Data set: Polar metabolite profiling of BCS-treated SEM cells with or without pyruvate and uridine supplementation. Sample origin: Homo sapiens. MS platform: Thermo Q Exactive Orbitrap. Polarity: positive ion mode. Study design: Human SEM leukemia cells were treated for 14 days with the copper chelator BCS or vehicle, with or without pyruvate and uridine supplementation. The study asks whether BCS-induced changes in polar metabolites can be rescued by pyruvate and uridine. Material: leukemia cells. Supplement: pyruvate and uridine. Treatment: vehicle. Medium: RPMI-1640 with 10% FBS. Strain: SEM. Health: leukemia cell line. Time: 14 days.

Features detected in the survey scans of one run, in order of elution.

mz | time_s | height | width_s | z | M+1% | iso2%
335.005 | 260 | 1.8e5 | 10 | - | - | -
339.342 | 260 | 1.1e5 | 57 | - | - | -
492.984 | 260 | 7.8e4 | 132 | - | - | -
382.980 | 260 | 6.3e4 | 57 | - | - | -
320.022 | 260 | 6.1e4 | 9 | - | - | -
141.065 | 260 | 6.0e4 | 50 | - | - | -
146.044 | 260 | 6.0e4 | 12 | - | - | -
337.002 | 260 | 5.9e4 | 7 | - | - | -
871.934 | 260 | 4.8e4 | 41 | - | - | -
144.101 | 260 | 4.5e4 | 19 | - | - | -
175.148 | 260 | 4.3e4 | 13 | - | - | -
355.004 | 261 | 1.2e5 | 10 | - | - | -
174.076 | 261 | 1.0e5 | 28 | - | - | -
136.055 | 261 | 6.6e4 | 13 | - | - | -
142.086 | 261 | 5.8e4 | 18 | - | - | -
285.070 | 261 | 5.5e4 | 45 | - | - | -
240.151 | 261 | 5.3e4 | 32 | - | - | -
71.085 | 261 | 4.9e4 | 31 | - | - | -
177.148 | 261 | 4.1e4 | 13 | - | - | -
143.081 | 263 | 3.4e5 | 22 | - | - | -
290.122 | 263 | 4.9e4 | 22 | - | - | -
128.107 | 263 | 4.3e4 | 31 | - | - | -
230.065 | 264 | 2.3e5 | 10 | - | - | -
199.983 | 264 | 1.6e5 | 56 | - | - | -
400.253 | 264 | 5.8e4 | 23 | - | - | -
136.075 | 264 | 4.3e4 | 10 | - | - | -
137.058 | 266 | 3.5e5 | 15 | - | - | -
157.097 | 266 | 1.3e5 | 31 | - | - | -
119.035 | 266 | 6.4e4 | 7 | - | - | -
297.240 | 266 | 5.2e4 | 61 | - | - | -
332.148 | 266 | 5.0e4 | 40 | - | - | -
611.179 | 266 | 4.6e4 | 31 | - | - | -
142.122 | 266 | 4.5e4 | 50 | - | - | -
120.067 | 266 | 4.1e4 | 34 | - | - | -
328.108 | 267 | 7.1e4 | 127 | - | - | -
246.113 | 267 | 6.1e4 | 19 | - | - | -
207.123 | 267 | 4.0e4 | 9 | - | - | -
413.941 | 269 | 6.1e4 | 15 | - | - | -
230.247 | 269 | 4.3e4 | 12 | - | - | -
139.111 | 269 | 4.1e4 | 13 | - | - | -
320.998 | 269 | 4.0e4 | 12 | - | - | -
140.107 | 270 | 9.0e4 | 12 | - | - | -
90.108 | 270 | 7.2e4 | 13 | - | - | -
178.072 | 270 | 5.9e4 | 20 | - | - | -
186.148 | 270 | 4.8e4 | 66 | - | - | -
250.999 | 270 | 4.7e4 | 76 | - | - | -
153.042 | 272 | 1.3e5 | 19 | - | - | -
141.113 | 272 | 1.0e5 | 18 | - | - | -
396.959 | 272 | 9.8e4 | 61 | - | - | -
262.200 | 272 | 6.7e4 | 6 | - | - | -
146.117 | 272 | 5.9e4 | 31 | - | - | -
247.114 | 273 | 1.1e5 | 19 | - | - | -
450.973 | 273 | 6.5e4 | 12 | - | - | -
216.122 | 273 | 5.6e4 | 16 | - | - | -
212.100 | 273 | 4.4e4 | 26 | - | - | -
277.199 | 273 | 4.1e4 | 44 | - | - | -
210.133 | 275 | 4.9e5 | 19 | 1 | 10 | -
172.096 | 275 | 5.8e4 | 16 | - | - | -
195.138 | 275 | 4.9e4 | 15 | - | - | -
115.050 | 275 | 4.4e4 | 16 | - | - | -
100.112 | 276 | 2.6e5 | 66 | - | - | -
155.081 | 276 | 2.5e5 | 32 | - | - | -
184.096 | 276 | 7.3e4 | 25 | - | - | -
90.108 | 276 | 7.0e4 | 12 | - | - | -
353.020 | 276 | 4.2e4 | 22 | - | - | -
253.179 | 276 | 4.0e4 | 19 | - | - | -
283.078 | 277 | 4.5e4 | 45 | - | - | -
128.034 | 277 | 4.0e4 | 9 | - | - | -
115.086 | 279 | 5.6e4 | 9 | - | - | -
397.979 | 279 | 5.2e4 | 12 | - | - | -
227.102 | 279 | 4.0e4 | 19 | - | - | -
218.138 | 280 | 2.0e5 | 23 | - | - | -
414.220 | 280 | 8.0e4 | 16 | - | - | -
400.240 | 280 | 5.5e4 | 26 | - | - | -
133.086 | 280 | 5.5e4 | 12 | - | - | -
210.042 | 280 | 4.7e4 | 32 | - | - | -
253.154 | 280 | 4.6e4 | 13 | - | - | -
137.096 | 280 | 4.6e4 | 9 | - | - | -
538.163 | 280 | 4.4e4 | 10 | - | - | -
382.014 | 280 | 4.3e4 | 23 | - | - | -
175.082 | 280 | 4.3e4 | 19 | - | - | -
281.098 | 282 | 2.6e5 | 16 | 1 | 12 | -
113.034 | 282 | 1.9e5 | 7 | - | - | -
144.065 | 282 | 3.9e4 | 25 | - | - | -
235.169 | 283 | 5.7e4 | 38 | - | - | -
237.195 | 283 | 5.2e4 | 34 | - | - | -
212.103 | 285 | 5.1e4 | 7 | - | - | -
326.252 | 285 | 4.2e4 | 37 | - | - | -
576.002 | 286 | 9.5e4 | 26 | - | - | -
414.073 | 286 | 5.5e4 | 13 | - | - | -
215.102 | 286 | 5.4e4 | 67 | - | - | -
155.070 | 286 | 4.6e4 | 26 | - | - | -
258.073 | 286 | 4.4e4 | 6 | - | - | -
113.034 | 288 | 3.4e5 | 15 | - | - | -
414.027 | 288 | 2.8e5 | 42 | - | - | -
201.086 | 288 | 1.6e5 | 42 | - | - | -
159.076 | 288 | 1.2e5 | 18 | - | - | -
732.547 | 288 | 6.1e4 | 9 | - | - | -
187.144 | 288 | 5.3e4 | 7 | - | - | -
281.138 | 288 | 5.2e4 | 41 | - | - | -
394.351 | 288 | 4.4e4 | 25 | - | - | -
245.095 | 289 | 7.0e4 | 50 | - | - | -
179.063 | 289 | 4.6e4 | 9 | - | - | -
84.044 | 289 | 4.4e4 | 29 | - | - | -
228.122 | 289 | 4.0e4 | 32 | - | - | -
120.065 | 291 | 4.0e5 | 19 | - | - | -
103.500 | 291 | 1.7e5 | 42 | - | - | -
245.076 | 291 | 1.3e5 | 15 | - | - | -
270.102 | 291 | 6.5e4 | 53 | - | - | -
703.568 | 291 | 5.5e4 | 19 | - | - | -
818.921 | 291 | 5.0e4 | 15 | - | - | -
126.066 | 291 | 4.7e4 | 18 | - | - | -
168.065 | 291 | 4.6e4 | 35 | - | - | -
108.044 | 291 | 4.0e4 | 48 | - | - | -
151.111 | 291 | 4.0e4 | 44 | - | - | -
125.071 | 292 | 3.5e5 | 19 | - | - | -
89.996 | 292 | 3.3e5 | 34 | - | - | -
158.117 | 292 | 2.1e5 | 15 | - | - | -
241.154 | 292 | 1.6e5 | 28 | - | - | -
193.083 | 292 | 1.3e5 | 18 | - | - | -
180.065 | 292 | 1.1e5 | 15 | - | - | -
130.122 | 292 | 6.0e4 | 19 | - | - | -
304.247 | 292 | 4.7e4 | 41 | - | - | -
335.104 | 292 | 4.4e4 | 32 | - | - | -
137.096 | 292 | 4.3e4 | 12 | - | - | -
406.013 | 292 | 4.3e4 | 13 | - | - | -
71.085 | 292 | 3.9e4 | 63 | - | - | -
413.773 | 294 | 7.5e4 | 31 | - | - | -
222.122 | 294 | 5.6e4 | 64 | - | - | -
354.012 | 294 | 4.4e4 | 19 | - | - | -
363.170 | 294 | 4.3e4 | 18 | - | - | -
338.018 | 294 | 4.1e4 | 29 | - | - | -
90.108 | 295 | 1.3e5 | 22 | - | - | -
810.002 | 295 | 9.2e4 | 31 | - | - | -
355.004 | 295 | 6.4e4 | 10 | - | - | -
165.995 | 295 | 6.1e4 | 45 | - | - | -
215.138 | 295 | 5.1e4 | 34 | - | - | -
830.897 | 295 | 4.2e4 | 16 | - | - | -
184.006 | 297 | 1.5e5 | 102 | - | - | -
392.982 | 297 | 6.5e4 | 35 | - | - | -
336.325 | 297 | 6.2e4 | 34 | - | - | -
103.039 | 297 | 4.4e4 | 12 | - | - | -
230.113 | 297 | 4.3e4 | 12 | - | - | -
120.065 | 298 | 4.3e5 | 31 | - | - | -
414.057 | 298 | 9.7e4 | 37 | - | - | -
403.003 | 298 | 6.7e4 | 51 | - | - | -
118.122 | 298 | 5.0e4 | 35 | - | - | -
438.375 | 298 | 4.2e4 | 29 | - | - | -
604.055 | 298 | 4.2e4 | 12 | - | - | -
111.081 | 299 | 2.5e5 | 7 | - | - | -
320.044 | 299 | 4.8e4 | 51 | - | - | -
252.086 | 299 | 4.2e4 | 18 | - | - | -
537.166 | 301 | 4.7e4 | 34 | - | - | -
231.097 | 302 | 2.5e5 | 41 | - | - | -
418.007 | 302 | 2.3e5 | 69 | - | - | -
176.104 | 302 | 1.2e5 | 16 | - | - | -
229.154 | 302 | 5.5e4 | 19 | - | - | -
413.925 | 302 | 4.7e4 | 13 | - | - | -
544.032 | 304 | 2.7e5 | 39 | 1 | 24 | -
158.089 | 304 | 2.2e5 | 19 | - | - | -
572.081 | 304 | 2.1e5 | 18 | - | - | -
176.121 | 304 | 1.8e5 | 16 | - | - | -
869.935 | 304 | 1.3e5 | 85 | - | - | -
199.116 | 304 | 1.2e5 | 19 | - | - | -
129.109 | 304 | 8.6e4 | 7 | - | - | -
414.098 | 304 | 7.1e4 | 20 | - | - | -
190.086 | 304 | 5.4e4 | 25 | - | - | -
258.169 | 304 | 4.2e4 | 16 | - | - | -
136.061 | 305 | 2.7e5 | 25 | - | - | -
118.065 | 305 | 1.5e5 | 18 | - | - | -
562.054 | 305 | 9.6e4 | 20 | - | - | -
414.065 | 305 | 8.9e4 | 16 | - | - | -
220.112 | 305 | 6.5e4 | 15 | - | - | -
91.054 | 305 | 6.1e4 | 25 | - | - | -
116.143 | 305 | 6.0e4 | 10 | - | - | -
332.999 | 305 | 5.5e4 | 47 | - | - | -
156.101 | 305 | 4.6e4 | 13 | - | - | -
233.174 | 305 | 4.5e4 | 10 | - | - | -
235.153 | 305 | 4.3e4 | 32 | - | - | -
114.091 | 307 | 5.3e5 | 13 | - | - | -
140.079 | 307 | 2.5e5 | 10 | - | - | -
83.060 | 307 | 2.1e5 | 22 | - | - | -
124.085 | 307 | 1.6e5 | 16 | - | - | -
169.084 | 307 | 1.3e5 | 19 | - | - | -
178.117 | 307 | 1.0e5 | 23 | - | - | -
217.139 | 307 | 9.4e4 | 22 | - | - | -
381.990 | 307 | 9.4e4 | 60 | - | - | -
174.106 | 307 | 7.4e4 | 25 | - | - | -
144.174 | 307 | 4.5e4 | 26 | - | - | -
127.098 | 307 | 4.0e4 | 15 | - | - | -
121.084 | 308 | 3.1e5 | 20 | - | - | -
131.049 | 308 | 1.2e5 | 22 | - | - | -
103.054 | 308 | 1.0e5 | 19 | - | - | -
114.072 | 308 | 9.9e4 | 18 | - | - | -
398.008 | 308 | 6.2e4 | 70 | - | - | -
186.076 | 310 | 1.0e5 | 23 | - | - | -
157.060 | 310 | 6.3e4 | 37 | - | - | -
406.013 | 310 | 6.2e4 | 47 | - | - | -
216.086 | 310 | 5.8e4 | 19 | - | - | -
111.081 | 311 | 4.5e5 | 23 | - | - | -
140.079 | 311 | 2.4e5 | 9 | - | - | -
103.500 | 311 | 2.1e5 | 28 | - | - | -
202.071 | 311 | 2.1e5 | 19 | - | - | -
176.105 | 311 | 1.7e5 | 16 | - | - | -
569.170 | 311 | 7.7e4 | 83 | - | - | -
152.107 | 311 | 7.0e4 | 26 | - | - | -
139.075 | 311 | 5.9e4 | 20 | - | - | -
760.951 | 311 | 5.4e4 | 60 | - | - | -
189.196 | 311 | 5.3e4 | 39 | - | - | -
151.060 | 311 | 4.8e4 | 10 | - | - | -
279.179 | 311 | 4.4e4 | 28 | - | - | -
176.051 | 311 | 4.4e4 | 13 | - | - | -
237.196 | 311 | 4.0e4 | 25 | - | - | -
830.898 | 313 | 7.3e4 | 57 | - | - | -
90.218 | 313 | 5.2e4 | 56 | - | - | -
124.063 | 313 | 4.4e4 | 23 | - | - | -
198.185 | 313 | 4.3e4 | 28 | - | - | -
136.075 | 313 | 4.1e4 | 19 | - | - | -
202.107 | 314 | 1.5e5 | 76 | - | - | -
414.969 | 314 | 6.4e4 | 10 | - | - | -
98.077 | 314 | 6.3e4 | 22 | - | - | -
179.081 | 314 | 4.7e4 | 25 | - | - | -
434.331 | 314 | 4.5e4 | 20 | - | - | -
336.325 | 314 | 4.2e4 | 13 | - | - | -
327.076 | 316 | 5.9e4 | 22 | - | - | -
353.021 | 316 | 5.0e4 | 31 | - | - | -
792.943 | 317 | 6.0e4 | 75 | - | - | -
200.175 | 317 | 5.4e4 | 12 | - | - | -
90.055 | 317 | 5.1e4 | 22 | - | - | -
338.018 | 317 | 4.5e4 | 16 | - | - | -
115.075 | 317 | 3.9e4 | 39 | - | - | -
164.143 | 317 | 3.9e4 | 19 | - | - | -
346.977 | 318 | 1.2e5 | 41 | - | - | -
315.121 | 318 | 6.9e4 | 16 | - | - | -
171.076 | 318 | 5.0e4 | 22 | - | - | -
332.148 | 318 | 4.9e4 | 15 | - | - | -
90.217 | 318 | 3.9e4 | 45 | - | - | -
114.091 | 320 | 5.4e5 | 23 | - | - | -
414.234 | 320 | 1.0e5 | 42 | - | - | -
415.970 | 320 | 9.2e4 | 19 | - | - | -
228.122 | 320 | 4.9e4 | 19 | - | - | -
123.080 | 321 | 1.9e5 | 15 | - | - | -
442.035 | 321 | 8.8e4 | 39 | - | - | -
428.019 | 321 | 5.7e4 | 10 | - | - | -
71.085 | 321 | 4.5e4 | 48 | - | - | -
185.117 | 321 | 4.0e4 | 42 | - | - | -
173.092 | 323 | 4.9e5 | 16 | 1 | 8 | -
203.102 | 323 | 6.1e4 | 35 | - | - | -
103.750 | 323 | 5.9e4 | 73 | - | - | -
183.101 | 323 | 4.2e4 | 10 | - | - | -
139.122 | 323 | 4.2e4 | 9 | - | - | -
133.086 | 323 | 4.1e4 | 32 | - | - | -
413.958 | 324 | 2.3e5 | 57 | - | - | -
204.086 | 324 | 1.2e5 | 26 | - | - | -
414.073 | 326 | 8.2e4 | 10 | - | - | -
84.044 | 326 | 4.6e4 | 19 | - | - | -
98.096 | 326 | 4.4e4 | 10 | - | - | -
278.086 | 326 | 4.2e4 | 13 | - | - | -
177.054 | 326 | 4.1e4 | 18 | - | - | -
758.211 | 327 | 4.7e4 | 19 | - | - | -
170.117 | 327 | 4.3e4 | 16 | - | - | -
335.004 | 327 | 4.0e4 | 19 | - | - | -
396.977 | 329 | 2.5e5 | 47 | 1 | 23 | -
414.057 | 329 | 1.2e5 | 37 | - | - | -
581.007 | 329 | 7.7e4 | 63 | - | - | -
144.101 | 329 | 7.3e4 | 20 | - | - | -
395.967 | 329 | 4.3e4 | 18 | - | - | -
611.178 | 329 | 4.3e4 | 38 | - | - | -
380.983 | 330 | 5.3e4 | 89 | - | - | -
148.096 | 330 | 4.0e4 | 16 | - | - | -
116.143 | 330 | 3.9e4 | 20 | - | - | -
94.065 | 332 | 4.4e4 | 18 | - | - | -
380.961 | 333 | 1.5e5 | 60 | - | - | -
163.071 | 333 | 1.4e5 | 13 | - | - | -
235.153 | 335 | 3.9e4 | 15 | - | - | -
414.983 | 336 | 1.7e5 | 50 | - | - | -
182.190 | 336 | 9.5e4 | 20 | - | - | -
193.158 | 336 | 4.3e4 | 9 | - | - | -
294.226 | 336 | 3.9e4 | 15 | - | - | -
90.547 | 337 | 7.5e4 | 73 | - | - | -
164.055 | 337 | 7.1e4 | 16 | - | - | -
332.148 | 337 | 6.8e4 | 12 | - | - | -
315.121 | 337 | 5.3e4 | 9 | - | - | -
414.041 | 339 | 3.7e5 | 70 | - | - | -
192.086 | 339 | 1.3e5 | 20 | - | - | -
413.774 | 339 | 1.2e5 | 26 | - | - | -
459.973 | 339 | 6.8e4 | 28 | - | - | -
778.963 | 339 | 5.3e4 | 41 | - | - | -
137.096 | 339 | 4.4e4 | 15 | - | - | -
89.996 | 340 | 5.2e5 | 53 | - | - | -
89.995 | 340 | 1.8e5 | 51 | - | - | -
90.108 | 340 | 1.6e5 | 39 | - | - | -
128.045 | 340 | 8.3e4 | 9 | - | - | -
90.218 | 340 | 5.1e4 | 18 | - | - | -
315.173 | 340 | 4.4e4 | 10 | - | - | -
417.995 | 342 | 2.3e5 | 64 | - | - | -
103.500 | 342 | 2.2e5 | 13 | - | - | -
413.781 | 342 | 1.6e5 | 75 | - | - | -
350.984 | 342 | 1.3e5 | 39 | - | - | -
362.971 | 342 | 8.6e4 | 13 | - | - | -
395.992 | 342 | 7.3e4 | 16 | - | - | -
392.982 | 342 | 6.7e4 | 32 | - | - | -
245.095 | 342 | 5.9e4 | 20 | - | - | -
155.070 | 342 | 4.0e4 | 31 | - | - | -
414.220 | 343 | 1.3e5 | 48 | - | - | -
535.090 | 345 | 3.2e5 | 13 | 1 | 24 | -
394.014 | 345 | 2.1e5 | 10 | - | - | -
414.228 | 345 | 1.5e5 | 22 | - | - | -
198.087 | 345 | 8.7e4 | 28 | - | - | -
511.137 | 345 | 8.1e4 | 6 | - | - | -
684.194 | 345 | 5.2e4 | 37 | - | - | -
528.073 | 346 | 4.1e5 | 13 | 1 | 25 | -
398.974 | 346 | 1.9e5 | 9 | - | - | -
160.042 | 346 | 1.5e5 | 7 | - | - | -
260.075 | 346 | 8.5e4 | 21 | - | - | -
304.065 | 346 | 5.7e4 | 7 | - | - | -
309.125 | 348 | 3.3e5 | 7 | 1 | 20 | -
454.053 | 348 | 3.2e5 | 9 | - | - | -
275.087 | 348 | 3.0e5 | 16 | - | - | -
146.980 | 348 | 2.9e5 | 121 | - | - | -
403.003 | 348 | 2.5e5 | 9 | - | - | -
153.042 | 348 | 2.2e5 | 75 | - | - | -
329.060 | 348 | 1.4e5 | 7 | - | - | -
239.065 | 348 | 1.2e5 | 7 | - | - | -
173.164 | 348 | 8.2e4 | 24 | - | - | -
171.076 | 348 | 7.4e4 | 19 | - | - | -
320.998 | 348 | 6.6e4 | 22 | - | - | -
302.988 | 348 | 6.3e4 | 56 | - | - | -
242.065 | 348 | 6.0e4 | 7 | - | - | -
127.050 | 348 | 4.8e4 | 32 | - | - | -
177.054 | 348 | 4.5e4 | 15 | - | - | -
352.017 | 349 | 4.8e5 | 18 | - | - | -
438.058 | 349 | 3.5e5 | 10 | 1 | 16 | -
631.798 | 349 | 3.2e5 | 9 | - | - | -
491.981 | 349 | 2.9e5 | 126 | - | - | -
350.001 | 349 | 2.1e5 | 92 | - | - | -
382.999 | 349 | 2.1e5 | 75 | - | - | -
672.827 | 349 | 1.3e5 | 6 | - | - | -
285.071 | 349 | 1.0e5 | 10 | - | - | -
526.020 | 349 | 1.0e5 | 9 | - | - | -
140.016 | 349 | 9.8e4 | 13 | - | - | -
697.013 | 349 | 8.3e4 | 15 | - | - | -
199.107 | 349 | 5.3e4 | 7 | - | - | -
169.019 | 349 | 4.6e4 | 12 | - | - | -
160.060 | 349 | 4.1e4 | 12 | - | - | -
348.993 | 351 | 2.4e5 | 13 | - | - | -
271.038 | 351 | 2.0e5 | 13 | - | - | -
209.091 | 351 | 1.8e5 | 13 | - | - | -
353.004 | 351 | 1.1e5 | 18 | - | - | -
447.345 | 351 | 9.9e4 | 117 | - | - | -
252.086 | 351 | 9.8e4 | 19 | - | - | -
128.058 | 351 | 9.3e4 | 13 | - | - | -
745.866 | 351 | 6.9e4 | 7 | - | - | -
197.044 | 351 | 5.8e4 | 10 | - | - | -
289.136 | 351 | 5.3e4 | 16 | - | - | -
136.075 | 351 | 4.6e4 | 22 | - | - | -
215.054 | 352 | 3.7e5 | 15 | - | - | -
788.608 | 352 | 1.9e5 | 38 | - | - | -
293.040 | 352 | 1.3e5 | 22 | - | - | -
760.575 | 352 | 1.3e5 | 53 | 1 | 61 | -
363.025 | 352 | 7.1e4 | 12 | - | - | -
122.005 | 352 | 6.5e4 | 38 | - | - | -
192.065 | 352 | 6.4e4 | 16 | - | - | -
124.021 | 352 | 5.2e4 | 35 | - | - | -
343.112 | 352 | 4.3e4 | 13 | - | - | -
149.063 | 352 | 4.3e4 | 25 | - | - | -
287.086 | 354 | 3.3e5 | 18 | - | - | -
266.087 | 354 | 3.0e5 | 19 | - | - | -
214.090 | 354 | 2.4e5 | 52 | - | - | -
130.061 | 354 | 2.3e5 | 28 | - | - | -
150.000 | 354 | 1.3e5 | 19 | - | - | -
691.988 | 354 | 1.1e5 | 10 | - | - | -
90.547 | 354 | 8.2e4 | 10 | - | - | -
190.082 | 354 | 7.7e4 | 22 | - | - | -
361.122 | 354 | 6.9e4 | 29 | - | - | -
353.021 | 354 | 6.8e4 | 19 | - | - | -
289.054 | 354 | 6.7e4 | 38 | - | - | -
151.008 | 354 | 6.7e4 | 16 | - | - | -
101.071 | 354 | 5.6e4 | 10 | - | - | -
496.937 | 354 | 5.2e4 | 13 | - | - | -
152.070 | 354 | 4.6e4 | 50 | - | - | -
344.205 | 354 | 4.4e4 | 15 | - | - | -
346.148 | 354 | 4.3e4 | 10 | - | - | -
241.059 | 354 | 4.0e4 | 12 | - | - | -
180.101 | 354 | 3.9e4 | 12 | - | - | -
239.138 | 355 | 5.5e5 | 65 | 1 | 16 | -
263.075 | 355 | 5.3e5 | 19 | 1 | 11 | -
269.099 | 355 | 3.2e5 | 46 | - | - | -
245.065 | 355 | 1.8e5 | 21 | - | - | -
732.997 | 355 | 1.5e5 | 18 | 1 | 50 | -
284.098 | 355 | 1.2e5 | 24 | - | - | -
118.081 | 355 | 1.1e5 | 6 | - | - | -
338.017 | 355 | 7.2e4 | 35 | - | - | -
123.013 | 355 | 7.1e4 | 19 | - | - | -
434.332 | 355 | 6.9e4 | 62 | - | - | -
203.055 | 355 | 6.9e4 | 28 | - | - | -
252.049 | 355 | 6.6e4 | 18 | - | - | -
156.101 | 355 | 5.2e4 | 16 | - | - | -
275.030 | 355 | 5.2e4 | 10 | - | - | -
184.108 | 355 | 5.1e4 | 15 | - | - | -
